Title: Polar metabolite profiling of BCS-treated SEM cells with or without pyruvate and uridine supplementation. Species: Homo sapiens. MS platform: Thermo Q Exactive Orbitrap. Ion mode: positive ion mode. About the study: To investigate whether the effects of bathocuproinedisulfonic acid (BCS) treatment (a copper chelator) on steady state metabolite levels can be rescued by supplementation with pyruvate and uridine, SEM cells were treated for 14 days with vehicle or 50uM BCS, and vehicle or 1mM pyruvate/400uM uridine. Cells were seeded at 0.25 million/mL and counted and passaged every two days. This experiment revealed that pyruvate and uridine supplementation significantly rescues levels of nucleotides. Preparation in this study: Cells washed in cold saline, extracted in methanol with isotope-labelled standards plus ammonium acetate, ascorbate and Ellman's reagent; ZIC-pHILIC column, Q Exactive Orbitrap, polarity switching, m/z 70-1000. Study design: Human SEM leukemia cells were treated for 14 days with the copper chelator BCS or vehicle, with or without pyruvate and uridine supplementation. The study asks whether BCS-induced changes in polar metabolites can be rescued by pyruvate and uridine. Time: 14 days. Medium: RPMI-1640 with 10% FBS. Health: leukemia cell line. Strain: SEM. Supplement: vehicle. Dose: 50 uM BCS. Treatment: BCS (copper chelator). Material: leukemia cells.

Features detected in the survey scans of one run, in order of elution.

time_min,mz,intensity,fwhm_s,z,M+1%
10.68,133.086,4.3e4,52,-,-
10.68,424.101,4.0e4,9,-,-
10.68,128.034,3.8e4,27,-,-
10.68,308.089,3.8e4,27,-,-
10.71,232.042,4.0e5,15,1,7
10.71,132.065,3.8e5,17,-,-
10.71,234.076,2.6e5,17,-,-
10.71,192.050,2.6e5,14,-,-
10.71,338.075,2.4e5,8,-,-
10.71,156.042,2.2e5,11,-,-
10.71,283.018,1.8e5,9,-,-
10.71,290.145,1.8e5,9,-,-
10.71,170.057,1.7e5,15,-,-
10.71,230.026,1.6e5,14,-,-
10.71,243.026,1.6e5,12,-,-
10.71,475.093,1.5e5,12,1,35
10.71,184.066,1.5e5,12,-,-
10.71,184.080,1.2e5,12,-,-
10.71,391.099,1.2e5,9,-,-
10.71,398.991,9.9e4,12,-,-
10.71,257.076,9.4e4,8,-,-
10.71,386.144,7.4e4,8,-,-
10.71,219.133,7.0e4,9,-,-
10.71,414.057,6.7e4,14,-,-
10.71,305.107,6.6e4,8,-,-
10.71,319.018,5.6e4,8,-,-
10.71,387.068,5.5e4,9,-,-
10.71,402.053,4.6e4,6,-,-
10.71,195.003,4.6e4,8,-,-
10.71,260.043,4.4e4,9,-,-
10.71,280.065,4.3e4,6,-,-
10.71,231.060,3.9e4,8,-,-
10.71,166.086,3.9e4,207,-,-
10.73,223.074,5.8e5,12,-,-
10.73,386.094,2.2e5,9,-,-
10.73,337.029,2.0e5,11,-,-
10.73,383.114,2.0e5,9,-,-
10.73,174.039,1.8e5,27,-,-
10.73,270.147,1.6e5,18,-,-
10.73,214.032,1.5e5,18,-,-
10.73,198.097,1.1e5,9,-,-
10.73,172.116,1.1e5,40,-,-
10.73,219.026,8.5e4,8,-,-
10.73,338.340,7.8e4,15,-,-
10.73,386.990,5.9e4,14,-,-
10.73,246.000,5.3e4,15,-,-
10.73,478.080,5.2e4,15,-,-
10.73,145.049,4.8e4,11,-,-
10.73,184.140,4.5e4,14,-,-
10.73,357.932,4.4e4,9,-,-
10.76,184.048,5.3e5,9,-,-
10.76,365.008,7.1e4,12,-,-
10.76,347.069,6.7e4,14,-,-
10.76,347.057,6.1e4,24,-,-
10.76,414.882,4.1e4,9,-,-
10.76,336.088,4.0e4,9,-,-
10.79,299.036,2.9e5,11,-,-
10.79,315.010,6.7e4,11,-,-
10.79,262.138,6.4e4,12,-,-
10.79,294.081,5.8e4,18,-,-
10.79,369.051,4.7e4,9,-,-
10.79,380.856,3.9e4,15,-,-
10.81,322.111,1.7e5,11,-,-
10.81,277.054,1.5e5,12,-,-
10.81,304.160,5.4e4,11,-,-
10.81,192.987,5.4e4,11,-,-
10.81,176.139,5.2e4,43,-,-
10.81,185.164,3.8e4,44,-,-
10.84,142.948,1.1e5,18,-,-
10.84,389.128,9.3e4,12,-,-
10.84,171.005,5.4e4,12,-,-
10.84,342.101,3.8e4,32,-,-
10.89,346.039,1.3e5,9,-,-
10.89,469.047,7.6e4,9,-,-
10.91,324.057,3.5e5,11,1,9
10.91,112.050,5.9e4,12,-,-
10.91,708.504,4.5e4,90,-,-
10.91,213.048,3.9e4,6,-,-
10.94,252.992,3.3e5,11,-,-
10.94,313.028,1.8e5,12,-,-
10.94,181.008,1.7e5,12,-,-
10.94,482.995,8.5e4,11,-,-
10.94,414.949,7.2e4,8,-,-
10.96,273.036,5.5e5,15,1,8
10.96,367.093,1.3e5,59,-,-
10.96,340.085,9.2e4,14,-,-
10.96,205.081,9.1e4,11,-,-
10.96,389.078,8.5e4,11,-,-
10.96,268.966,6.1e4,9,-,-
10.96,291.046,5.3e4,11,-,-
10.96,261.071,4.7e4,11,-,-
10.96,392.967,4.6e4,8,-,-
10.96,360.138,4.5e4,12,-,-
10.96,468.999,4.1e4,6,-,-
10.99,246.984,2.4e5,11,-,-
10.99,164.128,8.6e4,37,-,-
10.99,349.086,8.1e4,12,-,-
10.99,447.016,6.5e4,8,-,-
10.99,208.045,5.0e4,15,-,-
10.99,454.996,4.8e4,9,-,-
11.01,365.080,2.0e5,15,-,-
11.01,442.061,1.2e5,9,-,-
11.01,313.065,1.0e5,14,-,-
11.01,331.075,7.6e4,14,-,-
11.01,184.066,6.3e4,12,-,-
11.01,254.086,6.1e4,11,-,-
11.01,225.071,5.6e4,11,-,-
11.01,200.040,5.2e4,11,-,-
11.01,747.902,3.8e4,9,-,-
11.04,725.920,7.1e4,11,-,-
11.04,303.081,5.7e4,11,-,-
11.04,190.034,5.6e4,12,-,-
11.04,489.083,4.4e4,30,-,-
11.04,154.049,4.1e4,84,-,-
11.04,775.945,3.8e4,9,-,-
11.07,627.943,3.7e5,14,1,23
11.07,214.090,2.5e5,26,-,-
11.07,759.966,1.5e5,11,1,34
11.07,260.196,1.3e5,15,-,-
11.07,567.965,1.2e5,23,-,-
11.07,194.084,8.5e4,52,-,-
11.07,170.117,6.0e4,248,-,-
11.07,276.195,4.1e4,443,-,-
11.09,584.085,5.1e5,12,1,18
11.09,589.006,3.4e5,12,1,25
11.09,546.998,1.8e5,14,1,28
11.09,753.961,1.2e5,11,-,-
11.09,589.040,8.5e4,15,-,-
11.09,586.973,6.0e4,14,-,-
11.09,567.058,5.6e4,11,-,-
11.09,165.050,5.3e4,24,-,-
11.09,212.084,4.3e4,43,-,-
11.09,553.060,4.2e4,8,-,-
11.09,212.086,3.9e4,14,-,-
11.12,348.068,2.7e5,23,1,14
11.12,551.951,1.6e5,14,1,22
11.12,746.093,1.1e5,12,-,-
11.12,97.991,9.9e4,29,-,-
11.12,507.961,7.1e4,15,-,-
11.12,911.998,6.9e4,12,-,-
11.12,525.028,5.5e4,12,-,-
11.12,214.099,4.6e4,23,-,-
11.12,205.154,4.5e4,12,-,-
11.12,649.925,4.4e4,14,-,-
11.12,160.096,4.3e4,99,-,-
11.12,137.059,3.9e4,26,-,-
11.12,560.921,3.9e4,8,-,-
11.14,422.034,5.8e5,12,1,11
11.14,139.018,1.2e5,46,-,-
11.14,97.028,8.4e4,15,-,-
11.14,545.952,6.4e4,11,-,-
11.14,97.026,5.3e4,17,-,-
11.14,722.504,3.7e4,27,-,-
11.17,382.076,1.1e5,18,-,-
11.17,187.180,9.4e4,289,-,-
11.17,281.098,4.8e4,40,-,-
11.19,195.977,3.8e4,9,-,-
11.19,199.096,3.7e4,33,-,-
11.22,222.108,2.3e5,17,-,-
11.22,426.989,6.5e4,12,-,-
11.22,266.087,5.1e4,50,-,-
11.22,176.037,3.9e4,11,-,-
11.24,364.063,4.1e5,11,1,13
11.24,391.042,1.6e5,14,-,-
11.24,803.985,1.1e5,12,-,-
11.24,727.991,1.1e5,15,1,29
11.24,721.986,9.3e4,11,-,-
11.24,152.056,9.3e4,12,-,-
11.24,882.050,8.3e4,8,-,-
11.24,321.056,6.2e4,9,-,-
11.24,134.040,5.8e4,8,-,-
11.24,589.949,5.6e4,27,-,-
11.24,199.021,5.1e4,8,-,-
11.24,247.093,5.0e4,18,-,-
11.24,200.066,4.7e4,8,-,-
11.24,825.968,4.6e4,11,-,-
11.24,352.319,4.3e4,141,-,-
11.27,353.092,5.7e5,9,1,10
11.27,303.046,4.5e5,17,1,10
11.27,116.034,3.6e5,12,-,-
11.27,74.023,2.1e5,11,-,-
11.27,131.045,2.0e5,9,-,-
11.27,175.180,9.5e4,32,-,-
11.27,178.048,9.0e4,12,-,-
11.27,538.083,6.5e4,11,-,-
11.27,255.027,5.6e4,12,-,-
11.27,200.029,5.0e4,9,-,-
11.27,157.060,5.0e4,9,-,-
11.27,118.079,4.6e4,46,-,-
11.27,395.996,4.1e4,9,-,-
11.29,156.026,3.3e5,11,-,-
11.29,343.038,1.1e5,12,-,-
11.29,375.061,1.0e5,9,-,-
11.29,397.055,8.7e4,9,-,-
11.29,134.049,6.1e4,9,-,-
11.29,545.958,5.5e4,9,-,-
11.29,217.004,4.9e4,11,-,-
11.29,386.045,4.6e4,11,-,-
11.29,473.038,4.4e4,6,-,-
11.29,236.988,4.2e4,9,-,-
11.29,567.080,4.1e4,6,-,-
11.32,221.014,1.7e5,14,-,-
11.32,429.036,7.6e4,23,-,-
11.32,397.043,6.4e4,8,-,-
11.32,319.111,5.1e4,12,-,-
11.32,261.036,4.7e4,11,-,-
11.32,182.006,4.6e4,9,-,-
11.34,160.075,9.3e4,57,-,-
11.34,375.112,7.5e4,12,-,-
11.34,484.127,3.9e4,38,-,-
11.37,362.117,4.2e5,12,1,14
11.37,450.016,4.3e4,49,-,-
11.39,744.077,6.9e4,14,-,-
11.39,377.164,4.0e4,53,-,-
11.42,175.144,1.5e5,15,-,-
11.42,287.086,7.3e4,11,-,-
11.42,157.170,6.5e4,116,-,-
11.42,142.122,4.8e4,430,-,-
11.42,759.966,3.8e4,14,-,-
11.45,343.051,5.3e5,11,1,12
11.45,470.078,2.7e5,12,1,16
11.45,631.164,2.5e5,8,1,19
11.45,363.149,1.1e5,11,-,-
11.45,408.158,6.5e4,11,-,-
11.45,158.044,5.0e4,8,-,-
11.45,284.098,4.0e4,58,-,-
11.47,252.992,1.8e5,21,-,-
11.47,330.028,5.5e4,28,-,-
11.47,482.995,4.8e4,18,-,-
11.50,231.010,1.8e5,15,-,-
11.50,246.984,6.9e4,15,-,-
11.50,268.966,4.6e4,20,-,-
11.52,404.023,1.9e5,14,-,-
11.52,262.138,5.3e4,9,-,-
11.52,426.005,4.5e4,14,-,-
11.55,181.008,2.3e5,20,-,-
11.55,290.145,1.3e5,14,-,-
11.55,196.982,4.5e4,18,-,-
11.60,146.165,9.4e4,38,-,-
11.62,484.274,1.2e5,15,1,23
11.62,243.964,7.1e4,17,-,-
11.65,203.150,4.5e5,17,1,9
11.65,648.130,8.1e4,11,-,-
11.65,319.999,4.5e4,18,-,-
11.68,188.175,4.4e5,41,1,11
11.68,645.126,2.7e5,12,1,25
11.68,746.093,1.0e5,9,1,21
11.68,667.110,3.8e4,9,-,-
11.68,988.506,3.7e4,37,-,-
11.70,180.086,5.0e5,57,-,-
11.70,340.078,1.3e5,11,-,-
11.70,617.691,7.0e4,23,-,-
11.70,344.107,6.6e4,9,-,-
11.70,740.005,5.0e4,15,-,-
11.70,232.042,4.5e4,28,-,-
11.73,618.067,1.6e5,38,-,-
11.73,617.942,1.5e5,41,-,-
11.73,705.789,6.7e4,31,-,-
11.73,988.306,5.1e4,38,-,-
11.75,174.997,1.5e5,15,-,-
11.75,255.008,9.2e4,15,-,-
11.75,465.031,4.8e4,9,-,-
11.75,487.026,4.7e4,9,-,-
11.75,830.418,4.4e4,15,-,-
11.75,233.026,4.3e4,11,-,-
11.75,347.070,4.1e4,25,-,-
11.78,238.037,1.3e5,11,-,-
11.78,211.018,1.2e5,14,-,-
11.78,193.008,7.3e4,14,-,-
11.78,618.443,4.4e4,35,-,-
11.80,162.076,4.2e5,64,1,7
11.80,618.193,1.1e5,40,-,-
11.80,236.051,4.7e4,11,-,-
11.83,123.040,2.6e5,489,1,12
11.83,195.025,1.2e5,14,-,-
11.83,618.318,8.8e4,31,-,-
11.83,366.064,4.7e4,11,-,-
11.85,590.087,1.4e5,12,1,19
11.85,616.157,1.1e5,15,-,-
11.85,635.137,5.3e4,14,-,-
11.85,134.966,4.0e4,12,-,-
11.88,613.153,3.8e5,15,1,24
11.88,205.154,5.5e4,12,-,-
11.88,286.031,3.8e4,6,-,-
11.88,612.065,3.8e4,9,-,-
11.91,248.076,4.2e5,12,1,9
11.91,619.161,1.5e5,12,1,23
11.91,270.058,1.4e5,9,-,-
11.91,617.817,1.4e5,49,-,-
11.91,277.102,1.3e5,11,-,-
11.91,164.103,7.0e4,20,-,-
11.91,293.133,5.7e4,12,-,-
11.91,230.065,5.0e4,12,-,-
11.93,428.081,2.2e5,14,1,14
11.93,454.095,1.6e5,12,1,17
11.93,410.071,1.0e5,14,-,-
11.93,278.086,1.0e5,11,-,-
11.96,322.075,1.7e5,12,-,-
11.96,427.085,5.9e4,14,-,-
11.96,433.037,5.4e4,14,-,-
11.98,263.087,2.7e5,12,1,11
11.98,621.563,6.8e4,6,-,-
11.98,136.105,3.8e4,412,-,-
11.98,285.068,3.7e4,8,-,-
12.01,142.938,1.7e5,14,-,-
12.01,249.071,1.7e5,11,-,-
12.01,245.076,1.1e5,12,-,-
12.03,262.887,7.5e4,9,-,-
12.03,164.920,6.8e4,14,-,-
12.03,271.053,4.1e4,8,-,-
12.06,191.127,6.9e4,465,-,-
12.06,215.080,6.6e4,8,-,-
12.09,506.958,1.3e5,29,-,-
12.09,621.437,1.0e5,25,2,38
12.09,412.106,6.7e4,9,-,-
12.11,506.943,4.2e5,17,1,25
12.11,384.075,3.1e5,14,1,15
12.11,547.971,2.5e5,18,1,24
12.11,709.641,1.4e5,47,-,-
12.11,523.970,1.2e5,17,-,-
12.11,152.056,8.1e4,29,-,-
12.11,340.061,7.3e4,15,-,-
12.11,528.925,5.8e4,17,-,-
12.11,97.028,4.4e4,17,-,-
12.11,364.097,4.2e4,9,-,-
12.14,389.031,2.1e5,14,1,14
12.14,466.011,1.3e5,18,-,-
12.14,417.968,8.0e4,15,-,-
12.14,416.984,6.5e4,38,-,-
12.14,528.940,5.9e4,20,-,-
12.14,524.954,4.2e4,18,-,-
12.14,563.945,3.9e4,11,-,-
12.16,176.994,4.7e4,12,-,-
12.16,439.937,4.2e4,17,-,-
12.16,830.835,3.9e4,28,-,-
12.19,310.007,1.3e5,12,-,-
12.19,370.096,1.0e5,11,-,-
12.19,175.180,1.0e5,55,-,-
12.19,292.981,8.1e4,11,-,-
12.19,372.033,7.2e4,17,-,-
12.19,314.963,6.2e4,12,-,-
12.19,405.005,6.1e4,17,-,-
12.19,375.051,4.7e4,11,-,-
12.19,905.819,3.9e4,17,-,-
12.21,710.357,2.1e5,47,-,-
12.21,250.987,1.5e5,382,-,-
12.21,830.502,5.3e4,64,-,-
12.21,621.688,5.3e4,58,-,-
12.21,710.787,4.2e4,23,-,-
12.21,256.029,4.1e4,8,-,-
12.21,830.336,3.9e4,28,3,147
12.24,621.312,9.5e4,46,-,-
12.24,297.055,4.6e4,12,-,-
12.24,286.052,4.4e4,9,-,-
12.24,264.071,3.7e4,15,-,-
12.26,215.016,1.7e5,11,-,-
12.29,993.098,6.1e4,35,-,-
12.29,322.991,5.8e4,15,-,-
12.29,210.100,4.2e4,38,-,-
12.29,384.965,4.1e4,12,-,-
12.31,710.214,3.3e5,55,-,-
12.31,993.499,2.1e5,32,-,-
12.31,993.900,1.3e5,17,-,-
12.31,621.187,7.5e4,35,-,-
12.31,341.001,6.7e4,17,-,-
12.31,190.049,5.8e4,449,-,-
12.31,988.104,5.0e4,26,-,-
12.31,828.919,4.5e4,29,-,-
12.31,206.055,4.0e4,15,-,-
12.31,313.174,3.8e4,173,-,-
12.34,828.083,3.8e5,24,-,-
12.34,606.082,1.7e5,11,1,17
12.34,993.298,1.7e5,27,1,32
12.34,823.923,6.7e4,46,-,-
12.34,628.061,4.3e4,9,-,-
12.37,243.964,5.7e5,20,1,8
12.37,828.417,2.7e5,20,-,-
12.37,827.916,2.4e5,27,3,148
12.37,319.999,2.1e5,18,1,12
12.37,345.049,2.1e5,23,1,19
12.37,993.699,1.7e5,35,-,-
12.37,706.362,1.0e5,21,-,-
12.37,278.973,9.2e4,20,-,-
12.37,830.418,7.2e4,26,3,88
12.37,464.938,7.0e4,24,-,-
12.37,499.949,6.1e4,17,-,-
12.37,830.918,4.2e4,38,-,-
12.37,286.979,3.8e4,8,-,-
12.39,304.022,2.1e5,18,1,20
12.39,284.990,1.2e5,18,-,-
12.39,270.147,1.2e5,17,-,-
12.39,176.139,1.2e5,21,-,-
12.39,483.971,1.0e5,18,-,-
12.39,259.938,1.0e5,18,-,-
12.39,823.422,7.3e4,29,3,134
12.39,710.643,6.7e4,35,-,-
12.39,271.005,5.8e4,8,-,-
12.39,617.691,5.3e4,8,-,-
12.39,527.940,4.8e4,15,-,-
12.39,385.045,4.2e4,15,-,-
